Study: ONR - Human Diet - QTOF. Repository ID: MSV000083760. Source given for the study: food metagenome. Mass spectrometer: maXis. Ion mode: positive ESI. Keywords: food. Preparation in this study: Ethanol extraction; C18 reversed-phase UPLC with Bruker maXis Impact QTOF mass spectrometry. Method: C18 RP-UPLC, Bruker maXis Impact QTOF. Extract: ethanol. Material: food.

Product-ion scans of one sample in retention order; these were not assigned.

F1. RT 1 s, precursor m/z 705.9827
# intense (over 40%)
644.0112,705.9824
# moderate (10 to 40%)
602.0220,645.0104
# faint (up to 10%)
582.0105,685.9675,646.0056

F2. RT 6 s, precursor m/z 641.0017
# intense (over 40%)
602.0252,603.0328
# moderate (10 to 40%)
622.0299

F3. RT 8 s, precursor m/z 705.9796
# intense (over 40%)
644.0125,705.9811
# moderate (10 to 40%)
602.0222,645.0134
# faint (up to 10%)
685.9702,686.9847,582.0110

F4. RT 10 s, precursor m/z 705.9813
# intense (over 40%)
644.0125,705.9857
# moderate (10 to 40%)
602.0267,645.0148
# faint (up to 10%)
622.0367,646.0161,603.0312,685.9767

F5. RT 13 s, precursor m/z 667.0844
# intense (over 40%)
425.1643,285.0943,271.0779
# moderate (10 to 40%)
305.1231,301.0680,547.1974,287.0507,533.1811,426.1681
# faint (up to 10%)
241.1297,317.0415,263.1105,286.0970,548.1987,563.1678,622.0295,549.1569,306.1236,534.1868,427.1208,441.1374,249.0949

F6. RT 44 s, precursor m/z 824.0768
# intense (over 40%)
203.0528
# moderate (10 to 40%)
644.0093,645.0168,622.0353
# faint (up to 10%)
204.0574,186.0923,135.0018

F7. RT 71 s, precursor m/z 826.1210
# intense (over 40%)
622.0289
# moderate (10 to 40%)
188.0705,203.0530,623.0296,205.0970
# faint (up to 10%)
644.0079,203.1409

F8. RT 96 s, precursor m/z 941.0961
# intense (over 40%)
320.0798,644.0083
# moderate (10 to 40%)
321.0794
# faint (up to 10%)
645.0131,322.0764,135.0046

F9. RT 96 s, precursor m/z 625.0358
# intense (over 40%)
622.0288
# moderate (10 to 40%)
623.0317,540.0063
# faint (up to 10%)
477.9896

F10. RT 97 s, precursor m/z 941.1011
# intense (over 40%)
320.0789,644.0106
# moderate (10 to 40%)
321.0814
# faint (up to 10%)
645.0145,135.0022,322.0845

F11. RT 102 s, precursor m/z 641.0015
# intense (over 40%)
602.0283
# moderate (10 to 40%)
622.0356,135.0023,582.0088

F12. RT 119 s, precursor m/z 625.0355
# intense (over 40%)
622.0287
# moderate (10 to 40%)
623.0317,540.0062
# faint (up to 10%)
477.9895

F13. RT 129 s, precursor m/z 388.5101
# intense (over 40%)
230.1400
# moderate (10 to 40%)
307.1662,355.1803,150.0909,164.1061,212.1272,242.1037
# faint (up to 10%)
231.1444,309.1806,373.1971,216.1280,337.1744,339.1866,170.0780,98.0975,108.0815,248.1481

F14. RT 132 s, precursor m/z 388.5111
# intense (over 40%)
230.1397,355.1845
# moderate (10 to 40%)
307.1642,216.1236,212.1276,242.1011,116.0718,164.1034,194.1167,248.1488,86.0966
# faint (up to 10%)
165.1073,128.1080,185.0919,198.1151,229.1509,150.0922,373.1926

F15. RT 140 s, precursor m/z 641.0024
# intense (over 40%)
602.0193
# moderate (10 to 40%)
257.0089

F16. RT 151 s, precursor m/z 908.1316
# intense (over 40%)
287.1096
# moderate (10 to 40%)
288.1137,185.0430

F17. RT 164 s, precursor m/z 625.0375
# intense (over 40%)
622.0289
# moderate (10 to 40%)
623.0319,540.0060
# faint (up to 10%)
477.9901

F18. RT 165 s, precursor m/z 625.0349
# intense (over 40%)
622.0287
# moderate (10 to 40%)
623.0319,540.0056
# faint (up to 10%)
477.9895

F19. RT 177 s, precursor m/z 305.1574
# intense (over 40%)
305.1556
# moderate (10 to 40%)
177.0551,145.0281
# faint (up to 10%)
241.0974,137.0598,285.1215,117.0331,208.9500

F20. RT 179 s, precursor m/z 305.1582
# intense (over 40%)
305.1581
# moderate (10 to 40%)
285.1222,195.0922
# faint (up to 10%)
145.0293,177.0528,196.0920,121.0822,170.0951,225.1011,241.0960

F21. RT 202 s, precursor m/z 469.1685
# intense (over 40%)
469.1681
# faint (up to 10%)
307.1105,155.0810,433.1512

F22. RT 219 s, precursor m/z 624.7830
# intense (over 40%)
622.0288
# moderate (10 to 40%)
623.0313,540.0063
# faint (up to 10%)
477.9892

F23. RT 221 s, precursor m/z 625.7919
# intense (over 40%)
623.0309,622.0290
# moderate (10 to 40%)
616.7882,624.0329,617.2878,535.7607,540.0062
# faint (up to 10%)
541.0100,536.2621,617.7899,477.9923,393.9700

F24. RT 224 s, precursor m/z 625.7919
# intense (over 40%)
623.0311,622.0282
# moderate (10 to 40%)
624.0334,540.0042
# faint (up to 10%)
541.0105,393.9707,477.9885

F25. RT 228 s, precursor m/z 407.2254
# intense (over 40%)
407.2253
# moderate (10 to 40%)
179.0028,160.9901,197.0124
# faint (up to 10%)
215.0219,161.9951,241.1243,180.0039,95.0488

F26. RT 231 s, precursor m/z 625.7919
# intense (over 40%)
623.0319,616.7866,617.2882,622.0283,535.7612
# moderate (10 to 40%)
536.2629,617.7905,624.0338,536.7640,540.0068
# faint (up to 10%)
541.0097,145.0493,477.9908,127.0397,618.2877,535.2554,558.0161,393.9716,478.9911

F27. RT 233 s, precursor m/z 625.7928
# intense (over 40%)
623.0320,622.0289
# moderate (10 to 40%)
624.0347,616.7867,540.0076
# faint (up to 10%)
617.2910,541.0088,535.7595,477.9892,536.2641

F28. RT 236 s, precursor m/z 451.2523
# intense (over 40%)
451.2514,287.0556
# moderate (10 to 40%)
288.0575,431.3370
# faint (up to 10%)
430.3317,289.0566,135.0043,287.1272,70.0664

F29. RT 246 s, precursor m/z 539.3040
# intense (over 40%)
539.3039,527.7625
# moderate (10 to 40%)
528.2634
# faint (up to 10%)
528.7657,112.0752,529.2679,527.2538

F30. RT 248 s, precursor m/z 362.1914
# intense (over 40%)
362.1910
# moderate (10 to 40%)
89.0595
# faint (up to 10%)
359.6843,251.0824,219.0193,174.0753,231.0566,110.9751,97.0289,182.0376,308.7469,86.0947,201.0057,133.0831

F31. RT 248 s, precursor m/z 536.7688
# intense (over 40%)
527.7628,528.2644
# moderate (10 to 40%)
528.7670
# faint (up to 10%)
112.0761,529.2667

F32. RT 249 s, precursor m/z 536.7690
# intense (over 40%)
527.7641,528.2646
# moderate (10 to 40%)
528.7672
# faint (up to 10%)
112.0762,529.2693

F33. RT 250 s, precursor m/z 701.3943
# intense (over 40%)
701.3934,644.0094
# moderate (10 to 40%)
135.0032
# faint (up to 10%)
145.0528,645.0333

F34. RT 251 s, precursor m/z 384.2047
# intense (over 40%)
384.2044
# faint (up to 10%)
89.0602,381.6923,381.1980,233.0691,133.0866,84.0820,110.0670,248.9162,375.2036,174.0699,110.9743,207.0586,168.9787,289.2012,163.0275

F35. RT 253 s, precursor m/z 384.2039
# intense (over 40%)
384.2035
# moderate (10 to 40%)
163.0387,381.7005,120.0785
# faint (up to 10%)
110.0719,130.0862,331.2128,102.0999

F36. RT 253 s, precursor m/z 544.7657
# intense (over 40%)
535.7612,536.2621,457.2057
# moderate (10 to 40%)
536.7639,457.7053,161.1327,211.1444
# faint (up to 10%)
458.2054,255.2080,537.2598,129.1034,534.7519,512.7326,136.0775,181.0939,352.1565,527.7606

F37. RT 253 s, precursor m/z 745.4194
# intense (over 40%)
745.4210
# moderate (10 to 40%)
383.0723
# faint (up to 10%)
622.0336,644.0154,742.9533

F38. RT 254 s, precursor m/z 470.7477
# intense (over 40%)
470.7474,461.7414,462.2432
# moderate (10 to 40%)
162.1268,462.7473
# faint (up to 10%)
452.7354,453.2356,140.1046,347.0968,391.1847,163.1281,414.3343

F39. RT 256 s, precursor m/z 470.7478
# intense (over 40%)
470.7470,461.7426,462.2437
# moderate (10 to 40%)
162.1277,453.2343
# faint (up to 10%)
452.7350,462.7535,140.1058,391.6822,396.3290,463.2497,453.7458,163.1294,119.0832,129.0999,291.0693,414.3354,126.1285,176.1507

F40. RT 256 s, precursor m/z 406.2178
# intense (over 40%)
406.2187

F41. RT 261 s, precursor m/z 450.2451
# intense (over 40%)
450.2440
# faint (up to 10%)
447.7379,447.2363,133.0869,177.1133,89.0598,218.0977

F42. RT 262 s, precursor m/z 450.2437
# intense (over 40%)
450.2428
# moderate (10 to 40%)
140.0678
# faint (up to 10%)
110.0708,447.2332,447.7278

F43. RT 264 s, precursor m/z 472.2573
# intense (over 40%)
472.2568
# faint (up to 10%)
469.2505,89.0611,133.0860,144.0785,278.0948,129.0976

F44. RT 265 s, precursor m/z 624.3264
# intense (over 40%)
622.0286
# moderate (10 to 40%)
540.0068
# faint (up to 10%)
477.9887

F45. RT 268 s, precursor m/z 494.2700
# intense (over 40%)
494.2702
# faint (up to 10%)
271.0617,86.0978,220.9319,129.1010

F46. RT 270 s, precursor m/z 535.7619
# intense (over 40%)
527.7634
# moderate (10 to 40%)
528.2648,528.7650,526.7612
# faint (up to 10%)
457.2078,135.0018,457.7108,307.1844

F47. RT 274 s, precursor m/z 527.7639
# intense (over 40%)
527.7631
# faint (up to 10%)
456.1978,519.2578,518.7590,70.0641,519.7568,253.1980,414.3355,157.1008,133.1000,452.7377,455.6890,126.1305,119.0862,124.1121,145.0510

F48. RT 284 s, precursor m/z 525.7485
# intense (over 40%)
525.7479
# faint (up to 10%)
410.3057,459.7300,523.2879,479.1447

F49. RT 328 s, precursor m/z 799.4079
# intense (over 40%)
799.4078
# faint (up to 10%)
706.0587

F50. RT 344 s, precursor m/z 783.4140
# intense (over 40%)
783.4130
# faint (up to 10%)
637.3562,493.1552,653.3224

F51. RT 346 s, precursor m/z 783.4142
# intense (over 40%)
783.4141
# faint (up to 10%)
637.3524,493.1567,507.2628,477.1603,638.3643
